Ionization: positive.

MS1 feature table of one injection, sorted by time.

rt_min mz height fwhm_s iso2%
2.45 156.964 9.6e0 4 -
2.46 158.002 2.6e1 3 -
2.46 307.078 7.1e0 5 -
2.46 106.994 5.1e0 5 -
2.47 112.957 1.2e1 5 -
2.49 100.507 6.1e0 10 -
2.50 110.019 9.1e0 9 -
2.51 111.020 2.0e1 28 -
2.51 145.933 1.2e1 3 -
2.52 112.015 9.1e0 4 -
2.52 159.960 8.1e0 5 -
2.55 180.086 8.1e0 4 -
2.56 131.051 4.7e1 2 -
2.56 103.055 3.4e1 2 -
2.56 107.047 2.2e1 3 -
2.57 201.127 7.1e0 3 -
2.58 275.895 6.1e0 4 -
2.58 116.975 5.1e0 3 -
2.60 115.964 1.4e1 10 -
2.60 117.932 7.1e0 4 -
2.60 149.948 6.1e0 6 -
2.61 745.349 1.3e1 3 -
2.62 338.098 1.6e1 5 -
2.62 368.089 1.3e1 3 -
2.62 130.011 9.1e0 8 -
2.63 102.088 1.1e1 4 -
2.63 362.190 9.1e0 4 -
2.63 504.207 6.1e0 3 -
2.65 390.189 1.5e1 3 -
2.65 182.986 7.6e0 5 -
2.66 369.994 2.5e1 5 -
2.66 169.054 1.9e1 3 -
2.66 110.014 7.1e0 3 -
2.67 145.932 1.3e1 5 -
2.67 111.982 1.2e1 4 -
2.67 157.135 9.1e0 2 -
2.67 117.938 8.1e0 3 -
2.68 195.126 1.6e1 3 -
2.68 156.960 6.1e0 4 -
2.69 141.961 4.3e1 3 -
2.70 130.968 4.5e1 18 -
2.71 100.509 9.0e0 7 -
2.71 422.159 1.4e1 4 -
2.71 102.010 1.2e1 5 -
2.71 112.011 1.1e1 5 -
2.71 319.037 6.1e0 3 -
2.74 102.092 9.1e0 4 -
2.75 143.963 5.1e0 6 -
2.76 130.007 1.1e1 3 -
2.77 116.074 6.1e0 7 -
2.77 142.958 5.1e0 5 -
2.78 404.148 5.2e1 3 -
2.78 102.095 1.4e1 4 -
2.80 111.981 9.3e0 4 -
2.81 145.929 1.4e1 6 -
2.81 171.107 6.7e0 6 -
2.82 154.966 5.3e0 6 -
2.82 130.965 3.5e1 4 -
2.84 111.017 1.8e1 3 -
2.85 115.969 9.1e0 4 -
2.85 159.966 6.1e0 4 -
2.86 159.032 2.7e1 6 -
2.86 184.978 1.1e1 4 -
2.87 102.092 1.2e1 3 -
2.88 184.986 8.0e0 5 -
2.88 236.943 6.0e0 4 -
2.89 128.952 4.5e1 36 -
2.89 102.013 1.2e1 5 -
2.89 112.014 1.2e1 6 -
2.90 171.987 8.8e0 4 -
2.92 130.967 4.8e1 13 -
2.92 111.021 2.5e1 7 -
2.93 135.105 1.5e1 2 -
2.93 100.514 5.1e0 4 -
2.93 158.001 3.1e1 7 -
2.94 186.955 2.7e1 6 -
2.94 102.089 9.1e0 3 -
2.97 114.972 1.4e1 6 -
2.97 332.211 1.0e1 4 -
2.98 100.506 8.1e0 12 -
2.99 171.991 6.1e0 4 -
3.00 115.965 1.2e1 5 -
3.00 189.050 9.3e0 5 -
3.00 139.030 6.0e0 3 -
3.03 195.913 7.1e0 3 -
3.04 239.150 2.0e1 3 -
3.06 158.005 2.5e1 23 -
3.06 700.145 1.4e1 3 -
3.06 112.967 1.0e1 6 -
3.07 130.968 4.6e1 6 -
3.07 143.956 5.1e0 3 -
3.08 917.210 5.1e0 4 -
3.10 159.965 6.1e0 2 -
3.10 199.183 6.1e0 5 -
3.12 110.017 1.0e1 5 -
3.13 757.180 2.7e1 3 -
3.15 886.209 3.1e1 3 -
3.15 112.959 1.1e1 3 -
3.16 128.948 4.3e1 7 -
3.17 111.020 2.5e1 10 -
3.17 116.067 5.1e0 4 -
3.19 158.006 3.1e1 10 -
3.20 130.068 1.4e1 6 -
3.20 530.093 1.1e1 3 -
3.20 159.964 9.1e0 5 -
3.20 115.964 9.1e0 6 -
3.21 321.150 1.7e1 4 -
3.21 111.981 1.7e1 8 -
3.21 117.933 8.1e0 5 -
3.22 113.059 1.3e1 2 -
3.22 110.020 1.1e1 4 -
3.23 130.967 5.2e1 24 -
3.26 102.091 8.1e0 5 -
3.26 130.002 7.1e0 3 -
3.27 562.236 3.9e1 4 -
3.31 359.232 4.2e1 2 -
3.31 128.954 4.1e1 12 -
3.32 141.958 4.2e1 6 -
3.32 374.223 1.7e1 4 -
3.32 110.017 1.1e1 11 -
3.32 117.935 7.1e0 3 -
3.33 130.008 1.3e1 3 -
3.34 111.979 1.4e1 4 -
3.35 143.039 6.1e0 4 -
3.36 158.002 3.1e1 16 -
3.37 600.163 8.1e0 3 -
3.38 102.017 1.4e1 8 -
3.38 156.968 8.7e0 9 -
3.39 111.983 1.3e1 7 -
3.39 139.979 7.1e0 11 -
3.41 743.188 7.1e0 4 -
3.41 100.505 5.1e0 5 -
3.42 433.231 7.1e0 3 -
3.43 259.113 1.0e1 4 -
3.43 112.013 1.1e1 7 -
3.46 186.955 3.2e1 4 -
3.47 147.045 1.0e1 4 -
3.48 693.079 2.2e1 3 -
3.48 143.959 8.8e0 2 -
3.48 111.020 3.0e1 24 -
3.49 102.016 1.1e1 4 -
3.50 374.243 1.6e1 4 -
3.53 128.952 5.0e1 37 -
3.53 102.089 1.4e1 5 -
3.53 141.960 4.8e1 17 -
3.53 130.010 1.2e1 3 -
3.55 457.112 2.1e1 5 -
3.55 127.077 1.6e1 3 -
3.55 130.158 7.1e0 6 -
3.55 117.934 7.1e0 7 -
3.56 156.967 8.1e0 5 -
3.57 438.188 3.7e1 4 -
3.57 112.014 1.7e1 5 -
3.57 149.952 8.1e0 3 -
3.58 130.965 4.2e1 3 -
3.58 110.017 9.1e0 3 -
3.59 111.985 1.5e1 5 -
3.60 437.174 1.1e1 3 -
3.60 327.198 9.1e0 3 -
3.61 695.080 1.9e1 3 -
3.62 1161.275 3.7e1 2 -
3.62 338.546 1.8e1 2 -
3.62 612.110 8.8e0 4 -
3.63 436.171 4.5e1 8 -
3.63 158.003 3.3e1 10 -
3.63 100.508 9.9e0 6 -
3.64 116.069 5.1e0 9 -
3.64 102.011 1.2e1 2 -
3.65 102.093 1.2e1 4 -
3.65 159.968 7.1e0 5 -
3.65 481.124 6.1e0 5 -
3.68 112.962 1.6e1 8 -
3.68 565.146 9.4e0 4 -
3.69 449.110 3.1e1 3 -
3.70 110.019 1.4e1 8 -
3.70 129.953 6.1e0 4 -
3.70 141.961 5.0e1 10 -
3.70 130.968 4.7e1 27 -
3.70 114.972 1.3e1 6 -
3.71 221.090 6.1e0 4 -
3.72 743.196 2.3e1 5 -
3.72 169.981 1.0e1 4 -
3.75 144.980 6.1e0 5 -
3.75 100.510 1.1e1 3 -
3.75 115.960 7.1e0 4 -
3.76 112.017 1.4e1 4 -
3.76 139.023 6.1e0 7 -
3.77 130.009 1.1e1 5 -
3.77 149.023 7.1e0 6 -
3.79 139.968 9.1e0 4 -
3.80 635.060 5.4e1 3 -
3.80 634.550 2.2e1 4 -
3.80 605.115 1.8e1 3 -
3.80 154.996 8.1e0 2 -
3.81 681.056 5.3e1 4 -
3.81 614.147 3.7e1 5 -
3.81 1216.200 3.6e1 3 -
3.81 609.096 3.4e1 2 -
3.81 596.142 3.1e1 4 -
3.81 1798.324 7.7e0 4 -
